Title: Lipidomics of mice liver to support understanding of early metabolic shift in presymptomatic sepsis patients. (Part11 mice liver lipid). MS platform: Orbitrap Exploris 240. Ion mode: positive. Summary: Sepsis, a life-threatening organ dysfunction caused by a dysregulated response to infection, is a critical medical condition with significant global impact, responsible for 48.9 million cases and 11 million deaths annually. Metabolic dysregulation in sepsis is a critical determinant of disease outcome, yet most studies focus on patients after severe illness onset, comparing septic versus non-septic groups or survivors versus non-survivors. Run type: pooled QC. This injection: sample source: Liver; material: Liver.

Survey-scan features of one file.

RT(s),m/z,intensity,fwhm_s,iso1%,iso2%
626,445.120,1.8e6,11,-,-
626,344.977,1.2e6,6,-,-
626,745.622,8.1e5,5,-,-
627,807.509,2.0e6,8,-,-
627,966.249,3.4e6,10,-,-
627,225.043,2.2e6,10,-,-
627,250.076,1.3e6,12,-,-
627,249.818,1.2e6,6,-,-
627,227.022,1.0e6,12,-,-
627,266.999,9.3e5,7,-,-
628,609.528,2.5e6,9,-,-
628,774.601,2.1e6,10,-,-
628,929.249,1.5e6,10,-,-
628,1054.424,1.3e6,12,-,-
628,1049.301,1.2e6,5,-,-
628,227.452,1.1e6,10,-,-
628,786.553,1.0e6,6,-,-
629,285.010,3.4e6,10,-,-
629,999.465,3.1e6,11,84,-
629,1060.348,2.8e6,12,58,-
629,627.534,1.9e6,6,-,-
629,999.076,1.8e6,10,-,-
629,788.029,1.7e6,12,-,-
629,249.826,1.6e6,12,-,-
629,248.059,1.2e6,8,-,-
629,227.448,1.1e6,9,-,-
629,689.511,9.9e5,10,-,-
629,786.648,9.8e5,8,-,-
629,665.460,2.7e6,10,-,-
629,967.250,2.5e6,10,-,-
629,792.543,2.1e6,12,-,-
629,852.507,1.9e6,12,-,-
629,684.556,1.5e6,9,-,-
629,415.037,1.2e6,11,-,-
629,891.212,1.0e6,9,-,-
629,250.318,8.8e5,8,-,-
630,268.978,3.9e6,12,-,-
630,999.114,3.4e6,11,96,-
630,806.505,3.3e6,12,-,-
630,1039.315,1.8e6,18,-,-
630,429.089,1.7e6,10,-,-
630,1050.301,1.3e6,6,-,-
630,770.606,1.3e6,6,-,-
630,782.568,1.2e6,7,-,-
630,250.325,1.0e6,12,-,-
630,301.059,8.7e5,5,-,-
630,1044.337,3.9e6,14,-,-
630,1025.301,3.6e6,14,-,-
630,983.264,2.8e6,8,-,-
630,371.101,2.4e6,12,-,-
630,308.026,2.4e6,11,-,-
630,249.576,1.9e6,10,-,-
630,281.051,1.4e6,8,-,-
630,341.018,1.3e6,10,-,-
630,223.064,1.0e6,10,-,-
631,1013.307,2.7e6,8,81,48
631,1012.304,2.1e6,11,-,-
631,300.062,1.6e6,9,-,-
631,1024.215,1.6e6,13,-,-
632,791.539,5.1e6,12,-,-
632,744.553,3.0e6,14,-,-
632,841.643,2.9e6,10,58,-
632,706.495,1.8e6,10,70,-
632,787.529,1.7e6,10,-,-
632,874.488,1.4e6,13,-,-
632,685.435,3.4e6,10,-,-
632,764.574,3.1e6,11,70,-
632,739.552,1.8e6,9,-,-
632,853.508,9.9e5,10,-,-
633,750.558,1.8e6,12,65,-
633,614.484,1.2e6,5,-,-
633,1026.392,9.5e5,7,-,-
633,371.240,7.3e5,7,-,-
634,1024.304,2.9e6,11,-,-
634,834.599,8.7e5,3,-,-
634,630.458,6.6e5,5,-,-
634,745.556,1.8e6,14,-,-
635,701.410,2.6e6,10,63,29
635,686.439,1.6e6,10,-,-
635,812.518,1.2e6,16,-,-
635,1103.267,1.1e6,9,-,-
635,796.622,9.1e5,8,-,-
636,702.214,7.2e5,3,-,-
636,850.249,1.5e6,3,-,-
636,925.271,1.5e6,51,-,-
636,1100.267,1.4e6,13,-,-
636,929.249,1.1e6,6,60,-
636,1072.232,7.7e5,6,-,-
636,821.625,5.7e5,9,-,-
637,1102.265,1.3e6,10,-,-
637,816.551,5.9e5,7,-,-
637,1050.201,5.2e5,5,-,-
637,1087.249,4.1e5,2,-,-
637,875.492,4.1e5,4,-,-
637,227.448,3.9e5,3,-,-
638,956.281,6.9e5,5,-,-
638,984.308,5.4e5,3,-,-
638,949.199,7.1e5,10,-,-
638,1161.234,3.6e5,5,-,-
639,983.316,4.9e5,5,-,-
639,1098.360,3.7e5,3,-,-
640,1195.220,6.0e5,8,100,-
640,784.584,3.8e5,4,-,-
640,1015.262,1.3e6,10,-,-
640,782.569,1.0e6,3,36,-
640,820.622,9.6e5,10,-,-
640,759.572,8.3e5,3,-,-
640,806.569,6.0e5,3,63,-
640,1044.292,5.5e5,8,-,-
641,951.198,5.3e5,9,75,46
641,541.538,3.7e5,9,-,-
642,1012.262,2.5e6,11,96,91
642,1041.305,1.2e6,8,-,-
642,1016.260,7.5e5,10,60,-
643,1043.294,7.7e5,7,-,-
643,540.535,7.5e5,10,-,-
643,950.202,6.8e5,8,-,-
643,991.236,4.2e5,8,41,-
644,790.611,4.9e5,14,-,-
644,1011.252,5.3e5,9,-,-
646,824.616,9.4e5,16,56,-
650,1041.331,6.2e5,17,-,-
650,608.525,5.7e5,11,-,-
651,855.150,7.1e5,12,-,-
651,629.454,4.0e5,11,-,-
651,817.193,8.5e5,11,81,-
651,938.248,4.1e5,9,-,-
652,862.251,2.7e6,11,84,75
652,642.506,5.5e5,9,15,-
652,613.481,5.1e5,11,-,-
652,857.147,4.9e5,11,67,28
653,720.590,2.0e6,12,46,-
653,617.514,1.1e6,9,44,16
653,910.217,8.6e5,11,86,79
653,690.603,7.4e5,9,48,-
653,1040.330,6.8e5,17,-,-
653,676.588,3.4e6,9,47,14
653,1106.170,1.2e6,13,-,-
653,876.266,8.1e5,11,87,-
653,856.150,4.5e5,13,-,-
653,879.262,3.6e5,7,70,-
654,1256.003,2.3e6,7,99,40
654,1104.170,1.0e6,15,-,-
654,788.518,6.3e5,12,-,-
654,866.250,5.4e5,12,-,-
654,660.556,3.5e5,9,-,-
655,836.616,5.1e6,11,54,21
655,664.579,9.6e5,9,20,-
655,828.506,6.0e5,11,55,21
655,850.489,5.3e5,13,51,-
655,1488.101,4.6e5,8,85,-
655,822.637,4.6e5,13,52,-
655,766.536,2.6e6,11,47,-
655,835.601,1.0e6,10,-,-
655,371.240,6.8e5,13,-,-
655,819.192,5.7e5,10,-,-
655,661.554,4.0e5,8,-,-
656,774.601,4.1e6,12,50,15
656,1105.171,1.2e6,14,-,-
656,1160.232,5.6e5,11,96,108
656,817.644,4.3e5,9,-,-
657,1107.169,7.0e5,14,62,28
657,1132.200,5.7e5,12,88,98
657,782.505,4.7e5,11,47,-
657,834.599,1.9e6,10,-,-
657,794.607,7.5e5,12,53,-
659,771.572,6.8e5,15,27,-
660,752.559,1.3e6,12,48,16
660,878.244,8.8e5,9,80,62
660,1076.231,8.5e5,24,-,-
661,839.634,3.9e5,24,-,-
661,776.559,1.6e6,12,51,-
665,774.253,3.0e6,11,74,65
665,670.188,3.0e6,10,67,52
665,747.609,1.1e6,17,27,-
665,1025.265,3.6e5,11,66,-
666,997.237,5.1e5,9,-,-
666,996.236,5.0e5,11,-,-
667,968.206,2.9e6,11,94,84
667,746.605,2.4e6,17,-,-
667,1105.263,5.2e5,24,-,-
669,1077.229,4.1e5,25,-,-
669,1024.268,3.7e5,11,-,-
669,1087.251,1.0e6,24,85,58
669,1086.249,8.4e5,27,-,-
669,1066.134,4.2e5,24,105,76
670,1100.266,2.5e6,25,104,100
670,1072.234,2.5e6,27,102,95
673,800.617,1.6e6,18,51,15
673,806.569,7.0e5,13,55,-
673,1065.134,4.6e5,24,-,-
673,824.616,3.0e6,15,51,15
675,1148.306,7.5e5,11,106,108
679,1223.326,8.0e5,13,-,-
679,851.252,6.6e5,57,-,-
680,1225.324,6.0e5,13,64,48
681,1222.325,6.8e5,15,-,-
682,862.251,4.7e6,12,85,69
682,876.266,9.0e5,11,-,-
682,1224.324,8.4e5,14,-,-
682,878.267,6.9e5,11,53,25
682,859.147,6.8e5,11,-,-
682,834.116,4.3e5,11,85,61
684,855.149,3.1e6,11,81,75
684,877.267,7.7e5,12,-,-
684,350.892,4.4e5,126,-,-
684,817.193,1.6e6,11,82,75
684,224.128,9.4e5,152,-,-
684,860.237,4.4e5,10,73,-
684,890.282,3.6e5,11,-,-
686,715.288,1.3e6,11,39,-
690,1058.256,1.2e6,12,102,99
690,758.569,7.1e5,3,-,-
690,634.541,4.6e5,13,-,-
692,796.622,7.4e5,15,49,15
694,658.541,4.6e6,11,47,-
694,984.237,3.4e6,13,94,88
694,700.588,5.4e5,10,48,-
695,663.496,3.3e6,10,43,-
695,679.470,2.3e6,9,50,-
695,686.572,1.3e6,11,48,17
695,782.569,1.0e6,15,48,-
695,1040.293,3.9e5,11,-,-
698,774.253,2.7e6,20,74,59
700,1104.174,4.4e5,17,104,-
701,665.508,5.6e5,16,39,-
701,1150.306,4.1e5,13,-,-
701,660.553,9.0e5,17,45,-
702,1100.266,1.9e6,17,94,92
703,681.482,5.1e5,17,36,-
703,795.573,4.9e5,13,37,-
703,1106.171,4.3e5,16,68,41
703,800.616,5.0e6,14,51,15
703,1148.306,3.7e5,13,108,-
705,794.569,9.7e5,12,-,-
705,1086.249,6.5e5,17,95,92
706,770.570,2.3e6,12,49,15
707,1072.234,2.1e6,17,94,88
709,690.516,8.6e5,15,-,-
709,706.489,7.2e5,15,34,-
709,960.361,9.6e5,11,89,-
709,963.360,4.1e5,11,52,23
711,684.557,2.5e6,14,48,-
711,689.512,1.9e6,14,-,-
711,705.486,1.4e6,14,-,-
711,712.588,1.1e6,11,41,-
711,1165.284,3.9e5,11,-,-
713,1135.256,9.0e5,14,108,71
714,1138.252,4.2e5,13,43,15
715,838.632,1.7e6,15,58,17
715,752.559,1.5e6,13,50,14
715,1134.256,8.9e5,13,-,-
715,1162.288,4.9e5,12,107,108
716,1190.316,4.1e5,12,114,-
719,1076.274,5.5e5,13,103,98
719,813.620,3.6e5,17,-,-
719,1133.331,4.0e5,11,86,62
720,728.230,4.0e5,12,65,50
721,788.269,1.7e6,11,74,60
721,862.632,1.3e6,15,55,23
722,759.638,2.2e6,14,53,15
722,785.653,2.7e6,15,52,16
722,772.621,7.9e5,16,52,16
723,1011.251,5.0e5,11,-,-
724,782.569,1.7e6,13,54,25
725,949.199,5.7e5,12,89,90
726,1026.281,1.7e6,12,94,91
726,1040.298,1.6e6,13,93,89
726,1005.166,2.3e6,13,89,90
726,990.191,9.3e5,12,-,-
726,989.186,6.9e5,13,-,-
727,991.186,9.6e5,12,60,36
728,908.239,5.5e6,12,86,75
728,1016.266,1.8e6,13,45,-
728,937.270,6.0e5,11,81,49
728,964.301,4.7e5,13,88,-
728,1010.251,3.8e5,12,-,-
728,936.270,6.3e5,12,-,-
730,762.601,2.7e6,14,47,13
731,1011.166,4.0e5,13,-,-
732,1087.250,6.0e5,13,92,58
732,1086.249,5.4e5,13,-,-
733,1100.266,2.3e6,13,102,96
733,1148.309,4.2e5,15,-,-
733,1105.261,3.8e5,13,57,-
734,1072.233,2.1e6,11,91,86
734,741.266,8.1e5,11,76,-
734,1071.219,4.0e5,5,-,-
734,1070.220,3.6e5,9,-,-
734,1162.284,8.0e5,11,110,104
735,1149.308,4.3e5,15,114,71
736,610.221,2.0e6,13,62,43
736,740.265,1.2e6,11,-,-
736,1134.254,2.3e6,13,104,103
736,1190.316,7.8e5,13,116,-
738,1192.316,9.1e5,12,64,-
742,835.258,8.3e5,15,-,-
744,836.257,7.2e5,15,52,35
744,834.259,1.2e6,14,-,-
745,589.480,5.5e5,11,-,-
746,1010.326,7.7e5,11,94,89
748,584.525,4.0e5,11,-,-
748,722.528,3.6e5,16,-,-
748,214.918,3.6e5,114,-,-
749,668.263,4.5e6,11,62,41
749,906.314,4.5e5,11,-,-
750,919.310,1.2e6,12,-,-
750,933.324,8.7e5,12,-,-
750,662.572,6.2e5,12,58,-
750,818.212,5.4e5,9,55,-
750,813.675,4.9e5,13,-,-
750,811.669,2.6e6,14,-,-
750,938.284,1.7e6,12,88,73
750,815.213,1.6e6,11,-,-
750,1072.234,1.2e6,13,84,-
750,893.447,4.9e5,12,-,-
750,285.010,4.6e5,12,-,-
750,918.312,4.5e5,9,-,-
751,948.361,5.5e6,12,89,73
751,1100.265,1.7e6,13,-,-
751,299.062,9.9e5,11,-,-
751,671.263,7.6e5,9,-,-
751,359.028,7.2e5,12,-,-
751,268.978,5.8e5,10,-,-
751,676.587,4.3e5,8,-,-
751,1028.177,4.3e5,10,86,-
751,1050.157,3.6e5,13,-,-
751,634.541,3.1e6,11,47,14
751,639.496,2.3e6,11,49,11
751,934.345,2.3e6,11,69,64
751,1101.267,1.9e6,10,87,61
751,655.470,1.8e6,10,40,-
751,791.626,1.0e6,16,23,-
751,811.602,6.7e5,14,-,-
751,758.568,5.5e5,16,-,-
751,1076.233,5.3e5,9,-,-
751,1051.159,4.9e5,9,-,-
751,916.228,4.7e5,12,62,-
752,1086.248,5.5e5,13,79,91
752,1066.135,4.3e5,12,-,-
752,223.078,3.6e5,11,-,-
752,728.559,3.5e5,14,-,-
753,202.078,3.3e6,13,15,-
753,816.215,1.3e6,11,81,-
753,907.314,4.3e5,11,-,-
753,445.120,4.2e5,14,-,-
753,812.672,1.6e6,14,-,-
753,355.070,1.2e6,12,35,-
753,915.229,8.7e5,14,-,-
753,203.086,8.3e5,12,-,-
753,892.150,5.6e5,12,79,-
753,657.473,3.6e5,8,-,-
754,810.598,1.2e6,19,-,-
754,1074.232,1.0e6,12,68,-
754,1067.134,4.3e5,13,-,-
755,1065.134,3.6e5,12,-,-
757,785.654,8.2e5,16,69,13
757,282.905,4.7e5,129,-,-
758,964.301,3.0e6,11,86,88
759,936.270,6.0e5,9,80,-
759,686.572,5.1e5,10,48,-
759,300.145,4.9e5,153,-,-
763,992.187,1.1e6,12,-,-
763,1010.166,4.9e5,12,-,-
763,1031.280,4.4e5,12,47,-
764,1028.282,2.6e6,12,61,-
765,1006.167,2.4e6,11,-,-
765,990.190,1.5e6,11,-,-
765,989.186,1.3e6,10,-,-
765,666.515,4.5e5,17,-,-
767,818.279,1.7e6,12,77,57
767,665.511,1.1e6,16,-,-
767,1010.252,9.3e5,12,102,-
767,681.485,7.7e5,19,-,-
767,989.239,3.3e6,17,-,-
767,741.195,1.9e6,11,64,55
767,610.541,9.6e5,12,44,-
767,949.199,4.0e5,15,-,-
768,660.556,1.7e6,17,49,-
769,796.585,1.0e6,14,49,-
769,821.278,5.1e5,13,51,-
769,615.496,8.2e5,12,-,-
770,682.488,3.5e5,17,-,-
772,688.587,3.7e5,17,51,-
774,548.540,3.9e5,11,-,-
775,566.551,6.2e5,12,43,-
777,839.635,1.2e6,18,-,-
779,838.632,2.2e6,18,-,-
781,1010.325,5.3e5,16,-,-
782,1005.166,2.9e6,9,95,89
782,990.185,2.4e6,8,-,-
782,989.188,2.2e6,7,-,-
782,864.648,4.4e5,16,-,-
782,730.575,3.6e5,7,-,-
782,1026.283,3.3e6,9,93,92
782,991.187,2.7e6,8,63,33
783,968.210,1.9e6,9,-,-
783,967.211,1.5e6,8,-,-
783,970.208,1.1e6,9,57,29
783,877.160,7.9e5,7,83,66
